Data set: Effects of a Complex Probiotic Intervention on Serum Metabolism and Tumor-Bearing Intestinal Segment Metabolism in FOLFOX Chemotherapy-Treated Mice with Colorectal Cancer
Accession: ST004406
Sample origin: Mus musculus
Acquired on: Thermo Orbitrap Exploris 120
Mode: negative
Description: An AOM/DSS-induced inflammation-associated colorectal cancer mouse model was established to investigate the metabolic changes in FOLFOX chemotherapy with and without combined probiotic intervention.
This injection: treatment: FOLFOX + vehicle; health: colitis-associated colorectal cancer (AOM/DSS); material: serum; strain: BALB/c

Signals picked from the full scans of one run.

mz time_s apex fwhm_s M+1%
388.831 315 3.0e4 20 -
141.016 317 5.4e5 7 -
256.919 317 4.0e4 35 -
467.140 317 2.1e4 46 -
335.901 320 4.2e4 41 -
88.988 322 1.1e5 12 -
337.897 323 3.5e4 37 -
252.884 325 2.6e4 35 -
141.017 326 4.3e5 5 -
336.898 326 1.5e5 41 -
116.928 327 9.8e4 7 -
418.901 327 7.0e4 36 28
440.884 327 2.8e4 25 -
417.904 328 2.5e4 31 -
338.894 329 2.5e4 34 -
434.874 331 3.6e4 36 33
89.024 332 2.4e5 7 -
94.980 332 1.4e5 10 -
516.877 332 2.3e4 27 -
538.860 333 2.9e4 29 -
94.980 335 1.7e5 3 -
254.881 335 2.6e4 35 -
116.928 338 1.2e5 13 -
112.987 340 1.5e5 7 -
116.928 347 1.2e5 7 -
116.928 352 1.8e5 3 -
119.017 358 5.0e5 6 -
